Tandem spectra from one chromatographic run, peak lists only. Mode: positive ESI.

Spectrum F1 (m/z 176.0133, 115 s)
97.008	306
106.992	410
125.002	999
125.961	60
128.951	320
135.945	110
146.961	257
153.956	132
158.003	195
176.013	133

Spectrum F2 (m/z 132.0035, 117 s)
72.937	610
86.096	84
90.903	69
90.948	272
97.008	168
99.003	489
108.958	70
113.964	363
122.019	999
125.961	74

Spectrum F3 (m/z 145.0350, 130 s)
56.965	31
62.929	42
84.960	680
97.008	81
102.970	190
120.981	117
121.966	236
122.019	999

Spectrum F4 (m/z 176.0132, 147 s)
88.968	128
97.008	294
106.992	324
125.002	999
128.951	284
135.945	120
146.961	240
153.956	129
158.003	207
176.013	170

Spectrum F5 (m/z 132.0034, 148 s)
72.937	572
86.096	102
88.004	63
90.948	302
97.008	150
99.003	502
108.958	80
113.964	393
122.019	999
125.961	59

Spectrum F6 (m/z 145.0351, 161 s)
62.929	45
84.960	639
97.008	83
102.970	184
120.981	93
121.966	237
122.019	999

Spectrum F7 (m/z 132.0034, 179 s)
72.937	710
86.096	143
88.004	76
90.903	58
90.948	375
97.008	188
99.003	525
108.958	103
113.964	404
122.019	999

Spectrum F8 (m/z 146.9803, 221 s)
64.928	184
84.960	43
88.952	60
97.008	56
105.954	85
122.019	70
123.023	35
123.964	999
124.015	424
142.026	57

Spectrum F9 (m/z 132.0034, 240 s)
72.937	579
86.097	186
88.004	193
88.023	148
89.002	121
90.948	257
97.009	205
99.003	520
113.964	383
122.019	999

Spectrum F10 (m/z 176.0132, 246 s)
97.008	223
106.992	327
125.003	999
128.951	191
135.945	57
146.961	220
153.956	71
158.003	117
166.028	76
176.013	71

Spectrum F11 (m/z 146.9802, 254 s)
64.928	170
84.960	41
88.952	42
97.008	43
105.954	73
122.019	53
123.964	999
124.015	331
142.026	41
146.980	37

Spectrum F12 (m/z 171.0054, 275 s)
90.903	81
99.003	131
122.019	636
131.930	66
132.004	202
148.977	146
149.940	203
150.014	999

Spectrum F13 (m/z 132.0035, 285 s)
72.937	405
86.096	190
87.004	192
88.004	316
88.023	245
90.948	213
97.009	291
99.003	535
113.964	340
122.019	999

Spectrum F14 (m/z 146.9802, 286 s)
64.928	182
84.960	36
88.953	32
105.954	90
122.019	36
123.964	999
124.015	220
142.026	38
146.980	37

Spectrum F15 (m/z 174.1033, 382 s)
56.965	77
84.960	251
100.113	111
113.964	151
122.019	664
132.003	174
149.941	151
150.014	999
151.938	363
174.102	230

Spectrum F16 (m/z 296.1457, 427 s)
57.070	58
75.000	58
84.960	109
176.939	132
186.923	63
204.933	110
232.928	999
242.743	67
250.938	924
258.713	59

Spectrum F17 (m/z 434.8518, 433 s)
57.309	40
67.538	43
90.977	999
98.846	50
115.387	46
138.530	49
140.660	45
220.935	455
243.715	55
288.921	107

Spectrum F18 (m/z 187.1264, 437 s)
55.935	264
88.022	400
116.951	315
117.960	166
118.967	563
119.975	999
123.946	109
134.962	332
163.940	224
187.123	513

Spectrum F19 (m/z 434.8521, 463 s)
64.928	44
86.096	42
90.977	999
142.826	39
220.934	466
250.848	37
256.002	54
288.921	165

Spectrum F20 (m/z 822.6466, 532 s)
86.097	230
125.000	32
146.982	153
184.073	999
472.702	33
589.130	34

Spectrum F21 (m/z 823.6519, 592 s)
86.096	287
146.982	165
184.073	999
185.076	92

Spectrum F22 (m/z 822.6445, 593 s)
86.096	201
125.000	32
146.982	167
184.073	999

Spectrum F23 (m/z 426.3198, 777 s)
198.967	138
204.933	122
208.850	77
232.928	999
250.939	625
345.209	80
362.885	104
380.897	91
417.315	90
426.321	287

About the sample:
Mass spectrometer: Q Exactive
Preparation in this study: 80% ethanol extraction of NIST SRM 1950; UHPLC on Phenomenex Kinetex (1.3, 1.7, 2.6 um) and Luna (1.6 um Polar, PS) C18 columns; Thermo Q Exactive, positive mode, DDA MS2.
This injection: method: Kinetex 2.6 um C18; run type: pooled QC
Project: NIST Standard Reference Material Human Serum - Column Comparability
